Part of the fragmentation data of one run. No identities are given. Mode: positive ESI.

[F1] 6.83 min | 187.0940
strong (>30%): 84.9604 119.9753 142.0865 187.0948
medium (5-30%): 55.9352 56.9655 86.9562 88.0221 102.9705 105.9360 114.0917 123.9455 124.0157 125.9856 128.9513 131.9744 136.9528 143.9973 146.9618 153.9561 163.9397 181.9509

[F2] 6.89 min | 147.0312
strong (>30%): 124.0154
medium (5-30%): 97.0083 122.0198 123.9651 142.0259
weak (<5%): 56.9658 69.0706 79.0186 84.9605 88.0239 88.9532 120.0243 123.0233 147.0309

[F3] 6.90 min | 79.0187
strong (>30%): 56.9658 76.5160
medium (5-30%): 67.5108

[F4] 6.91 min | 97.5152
strong (>30%): 56.9657 87.0048
medium (5-30%): 72.9381 86.0072 90.9485 96.0101
weak (<5%): 56.0504 95.0122

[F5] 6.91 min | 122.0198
strong (>30%): 56.9657 79.0186 88.0239
medium (5-30%): 70.0133
weak (<5%): 97.0291 122.0196

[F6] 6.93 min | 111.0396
strong (>30%): 56.9657 87.0047 88.0239 96.0099
medium (5-30%): 72.9379 77.0135 79.0187 88.0048 97.0101 97.0290 98.0079
weak (<5%): 70.0131 77.9994 86.0187 89.0028

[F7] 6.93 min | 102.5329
strong (>30%): 56.9657 88.0238
medium (5-30%): 79.0186 97.0291
weak (<5%): 61.0406

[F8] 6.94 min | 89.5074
strong (>30%): 56.9657
medium (5-30%): 79.0186
weak (<5%): 72.0815 87.0048

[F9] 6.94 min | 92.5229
strong (>30%): 60.9586
medium (5-30%): 56.9657 58.9617 80.0350 81.0152 84.9603 90.0200
weak (<5%): 71.0299

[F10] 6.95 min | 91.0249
strong (>30%): 56.9657
medium (5-30%): 79.0187 88.0239

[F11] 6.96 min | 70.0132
strong (>30%): 56.9657 67.5106
medium (5-30%): 59.7804 64.8537 66.6772

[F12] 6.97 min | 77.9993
strong (>30%): 56.9657 67.5107
medium (5-30%): 60.0453

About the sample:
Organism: Equus caballus
This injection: material: blood plasma; health: equine metabolic syndrome (EMS treated group); method: dd-MS2 acquisition
Data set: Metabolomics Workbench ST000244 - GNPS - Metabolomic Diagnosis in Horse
